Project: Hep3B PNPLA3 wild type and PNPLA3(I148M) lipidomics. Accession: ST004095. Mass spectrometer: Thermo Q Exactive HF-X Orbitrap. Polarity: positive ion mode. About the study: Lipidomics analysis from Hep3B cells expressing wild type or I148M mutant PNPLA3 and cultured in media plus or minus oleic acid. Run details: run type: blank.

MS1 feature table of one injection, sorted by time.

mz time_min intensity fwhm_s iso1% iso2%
293.1739 21.74 1.1e5 4 - -
572.4640 21.74 1.1e5 8 - -
223.1693 21.76 1.9e5 18 - -
207.1590 21.76 1.4e5 9 - -
266.1729 21.76 1.3e5 32 - -
476.3060 21.76 1.3e5 17 - -
353.2489 21.77 1.8e5 116 - -
607.3911 21.77 1.7e5 131 - -
783.6721 21.77 1.4e5 21 - -
834.7289 21.77 1.2e5 7 - -
775.6735 21.77 1.2e5 13 - -
216.9226 21.77 1.1e5 8 - -
695.6443 21.79 1.9e5 19 - -
820.7130 21.79 1.6e5 27 - -
299.2213 21.79 1.6e5 5 - -
761.5822 21.79 1.4e5 13 - -
757.6932 21.79 1.3e5 14 - -
465.4486 21.79 1.2e5 14 - -
275.1176 21.79 1.1e5 5 - -
299.2581 21.79 1.1e5 14 - -
401.3246 21.79 1.1e5 7 - -
698.6500 21.79 9.2e4 7 - -
987.8881 21.80 1.8e5 34 - -
395.3556 21.80 1.6e5 40 - -
594.6006 21.80 1.6e5 73 - -
249.1548 21.80 1.3e5 17 - -
538.5099 21.80 1.2e5 15 - -
1007.8640 21.80 1.1e5 13 - -
309.2270 21.81 1.9e5 223 - -
909.9771 21.81 1.7e5 8 - -
566.5433 21.81 1.3e5 33 - -
399.3469 21.81 1.1e5 9 - -
312.9882 21.83 1.8e5 79 - -
940.8514 21.83 1.7e5 61 - -
505.0439 21.83 1.7e5 69 - -
216.1594 21.83 1.3e5 56 - -
241.2161 21.84 1.8e5 189 - -
308.2431 21.84 1.6e5 18 - -
289.1798 21.84 1.5e5 9 - -
271.2266 21.84 1.3e5 25 - -
